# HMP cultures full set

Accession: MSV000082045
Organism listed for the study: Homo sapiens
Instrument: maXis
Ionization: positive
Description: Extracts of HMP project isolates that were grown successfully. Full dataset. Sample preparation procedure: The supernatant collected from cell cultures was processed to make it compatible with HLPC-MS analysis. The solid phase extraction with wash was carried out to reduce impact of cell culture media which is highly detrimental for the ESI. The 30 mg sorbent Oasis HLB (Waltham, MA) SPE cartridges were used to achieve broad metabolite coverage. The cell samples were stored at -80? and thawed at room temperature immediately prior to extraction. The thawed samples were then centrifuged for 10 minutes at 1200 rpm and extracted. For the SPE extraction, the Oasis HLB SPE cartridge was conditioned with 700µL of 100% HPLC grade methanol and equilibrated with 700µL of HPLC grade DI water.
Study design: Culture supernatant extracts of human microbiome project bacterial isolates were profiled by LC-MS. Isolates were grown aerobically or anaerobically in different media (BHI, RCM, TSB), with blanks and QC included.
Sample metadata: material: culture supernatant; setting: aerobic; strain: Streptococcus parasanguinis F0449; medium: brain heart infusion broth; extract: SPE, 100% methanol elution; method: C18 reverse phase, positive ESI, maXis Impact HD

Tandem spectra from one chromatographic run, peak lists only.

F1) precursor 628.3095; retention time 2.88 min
183.1482(999)|231.1273(625)|356.1745(593)|211.1445(588)
326.2124(500)|259.1141(359)|146.0368(298)|275.1112(283)
380.1562(256)|164.0446(253)

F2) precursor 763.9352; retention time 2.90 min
763.9372(999)|360.1906(877)|263.1396(646)|707.3927(421)
707.8979(320)|183.1469(265)|361.1954(203)|98.0582(171)
390.2030(146)|197.1301(145)

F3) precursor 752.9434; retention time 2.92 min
360.1919(999)|361.1957(226)|263.1396(213)|459.2577(47)
751.4398(40)|362.2021(39)|211.1448(37)|523.8165(37)
573.3486(34)|183.1475(28)

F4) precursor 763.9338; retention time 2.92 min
360.1930(999)|763.9307(969)|263.1396(504)|183.1500(455)
707.3903(374)|211.1419(366)|707.8887(247)|361.1949(215)
708.4001(106)|244.1295(103)

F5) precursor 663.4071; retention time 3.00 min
183.1486(999)|532.3063(553)|342.2368(492)|504.3202(449)
261.1232(297)|86.0960(294)|209.0904(268)|455.3184(222)
505.3304(216)|229.1564(207)

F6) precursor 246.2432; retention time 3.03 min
246.2446(999)|120.0812(126)|158.0178(65)|154.0814(62)
228.1021(42)|237.0847(42)|106.0872(41)|197.1280(39)
103.0659(36)|145.0973(36)

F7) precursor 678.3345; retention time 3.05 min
325.1413(999)|258.0627(568)|240.0521(508)|326.2061(492)
211.1450(431)|353.1376(331)|116.0715(248)|563.2725(220)
183.1488(215)|678.3386(195)

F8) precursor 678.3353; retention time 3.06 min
258.0607(999)|325.1411(964)|326.2065(791)|211.1432(762)
183.1504(747)|353.1327(574)|327.2115(401)|450.1828(393)
354.1419(384)|563.2729(357)

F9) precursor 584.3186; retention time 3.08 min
231.1232(999)|259.1180(726)|183.1487(668)|326.2064(575)
146.0360(546)|211.1440(524)|356.1732(278)|164.0446(270)
116.0693(249)|327.2092(241)

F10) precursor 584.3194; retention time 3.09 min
231.1226(999)|326.2076(849)|211.1431(555)|259.1191(540)
356.1687(473)|164.0428(447)|146.0382(367)|357.1704(291)
183.1479(282)|212.1510(250)

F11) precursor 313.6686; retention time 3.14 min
273.1360(999)|116.0710(573)|301.1293(318)|186.1026(263)
178.0607(260)|277.2210(221)|206.0608(209)|179.1448(190)
188.0449(182)|160.0450(151)

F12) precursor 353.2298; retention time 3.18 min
353.2296(999)|259.0988(108)|86.0851(94)|82.0663(91)
130.0461(91)|134.8910(91)|120.0821(85)|167.9917(85)
332.1211(85)|192.1141(79)

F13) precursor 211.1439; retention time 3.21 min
86.0955(999)|98.0573(597)|114.0910(413)|139.1278(379)
138.1287(321)|156.1397(321)|183.1504(310)|99.0958(287)
87.0996(253)|188.0492(218)

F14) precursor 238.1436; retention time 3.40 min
178.1246(999)|148.0753(478)|179.1251(178)|136.1111(162)
135.1065(125)|162.0856(97)|190.0668(91)|98.9722(87)
107.0863(84)|150.0826(78)

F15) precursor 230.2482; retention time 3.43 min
230.2513(999)|181.1073(262)|183.1518(242)|200.0666(182)
115.9390(141)|153.0987(131)|125.0657(126)|132.9711(121)
171.9548(121)|136.9896(101)

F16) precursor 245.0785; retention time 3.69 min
245.0810(999)|217.0840(95)|124.0910(92)|150.0267(85)
154.0741(85)|172.1111(85)|189.1189(79)|85.0566(69)
233.0126(65)|110.0574(62)

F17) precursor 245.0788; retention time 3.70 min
245.0784(999)|188.0060(119)|85.1033(92)|91.0448(86)
193.0601(86)|207.0423(80)|127.0503(77)|206.1041(77)
223.0740(74)|96.0787(71)

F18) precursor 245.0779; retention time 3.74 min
245.0751(999)|120.0798(240)|184.9821(103)|230.9574(74)
173.9499(66)|164.0102(63)|187.0609(63)|86.0943(52)
227.1833(52)|211.0606(50)

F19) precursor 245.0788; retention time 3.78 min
245.0789(999)|154.0721(135)|138.9813(118)|160.9925(83)
121.0706(78)|147.0536(70)|203.0527(67)|131.0529(65)
164.9922(57)|226.1719(57)

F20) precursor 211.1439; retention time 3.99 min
211.1454(999)|138.1287(148)|140.1451(104)|172.9505(97)
183.1438(79)|143.0023(75)|170.1869(75)|131.9355(66)
164.9865(66)|86.0961(57)

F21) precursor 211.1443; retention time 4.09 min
211.1461(999)|98.0587(160)|86.0903(123)|154.0854(118)
129.1018(114)|183.1511(107)|161.0029(88)|84.9591(67)
168.9543(67)|176.0098(67)

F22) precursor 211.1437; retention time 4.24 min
211.1407(999)|153.0557(149)|86.0893(138)|175.9670(112)
144.0266(108)|175.0144(104)|171.0008(93)|114.0921(78)
124.1110(75)|198.9524(75)

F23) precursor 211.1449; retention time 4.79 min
211.1454(999)|86.0947(105)|168.1575(100)|114.0893(88)
83.0838(59)|98.0608(57)|80.9503(55)|111.0124(45)
85.0632(40)|193.1653(38)

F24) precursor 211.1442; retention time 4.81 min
211.1478(999)|98.0628(145)|174.9266(94)|84.9478(75)
86.0896(75)|127.1002(65)|137.0365(62)|157.0824(57)
183.1374(57)|154.0743(51)

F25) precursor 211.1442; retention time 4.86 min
211.1464(999)|86.0947(133)|138.1298(85)|183.1471(79)
98.0601(62)|171.0378(60)|170.9890(56)|194.9062(56)
202.0658(54)|189.9663(44)

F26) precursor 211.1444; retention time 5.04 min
211.1457(999)|84.9593(172)|114.0876(172)|86.0970(140)
154.0753(125)|125.9822(113)|165.1387(86)|150.9821(82)
193.0697(70)

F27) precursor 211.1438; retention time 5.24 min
211.1460(999)|98.0592(236)|84.9511(115)|168.9376(115)
183.1450(111)|154.0762(108)|169.0710(95)|144.0428(79)
86.0985(75)|140.1440(75)

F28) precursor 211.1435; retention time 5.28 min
211.1459(999)|98.0562(154)|155.0761(136)|164.0846(131)
122.9493(113)|136.0005(95)|140.1450(81)|185.1432(54)

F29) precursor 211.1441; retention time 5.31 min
211.1414(999)|86.0967(157)|154.0672(143)|138.1293(124)
153.0499(115)|128.0429(101)|167.1156(87)|129.0308(83)
183.1083(83)|195.1264(74)

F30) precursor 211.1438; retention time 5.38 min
211.1469(999)|98.0617(287)|86.0928(133)|190.0643(115)
125.0513(102)|143.9947(97)|150.8911(53)

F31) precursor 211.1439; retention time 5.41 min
211.1458(999)|86.0942(208)|183.1474(180)|97.0530(95)
111.0438(88)|136.0007(78)|186.9391(78)|138.1271(56)

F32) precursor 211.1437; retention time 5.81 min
211.1409(999)|86.0923(130)|137.0713(118)|168.1156(102)
169.0140(98)|140.9959(94)|149.9401(94)|202.9777(79)
145.9419(75)|98.0553(67)

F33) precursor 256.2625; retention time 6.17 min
256.2604(999)|88.0736(196)|74.9263(145)|139.1112(128)
234.1205(120)|230.9750(102)|232.0609(94)|214.7993(73)
254.0117(73)|213.8323(68)

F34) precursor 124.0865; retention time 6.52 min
124.0878(999)|116.9688(45)

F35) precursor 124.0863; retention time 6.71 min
124.0849(999)|81.0713(132)|84.9588(56)

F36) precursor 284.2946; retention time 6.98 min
284.2967(999)|243.8889(182)|240.8891(102)|244.8891(94)
153.1251(80)|263.9039(80)|128.9249(72)|148.9642(63)
187.1094(61)|230.8746(58)

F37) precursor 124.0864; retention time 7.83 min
124.0849(999)|105.0727(42)|107.0586(42)|107.0422(40)

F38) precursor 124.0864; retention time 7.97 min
124.0848(999)|106.0663(37)

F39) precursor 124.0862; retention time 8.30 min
124.0861(999)|123.0910(118)|123.0494(25)

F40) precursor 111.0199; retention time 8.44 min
88.0038(999)|78.9985(709)|89.0020(250)|98.0000(139)
93.0092(108)|111.0172(105)|101.0066(102)|84.0007(92)
106.0152(83)|79.9972(74)

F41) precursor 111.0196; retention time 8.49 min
88.0046(999)|97.0106(580)|78.9978(284)|97.9993(161)
109.0190(158)|89.0023(129)|100.0123(103)|98.9972(84)
106.0141(61)|101.1223(42)

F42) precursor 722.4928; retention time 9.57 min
685.4351(999)|663.4547(493)|495.2684(372)|664.4584(239)
439.2066(234)|327.0785(223)|686.4399(211)|551.3237(124)
496.2725(123)|607.3954(107)

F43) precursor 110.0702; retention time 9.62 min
97.0098(999)|110.0726(975)|88.0054(715)|78.9983(420)
106.0183(130)

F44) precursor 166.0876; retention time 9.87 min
120.0806(999)|124.0842(159)|148.0868(74)|103.0566(66)
149.0640(62)|125.0852(52)|83.0614(50)|121.0844(43)
126.0987(42)|108.0437(30)

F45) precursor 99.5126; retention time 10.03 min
88.0041(999)|78.9995(463)|87.0037(420)|97.0087(358)
89.0019(255)|98.0038(204)|82.9956(131)|84.9962(112)
77.9985(100)|83.9980(98)
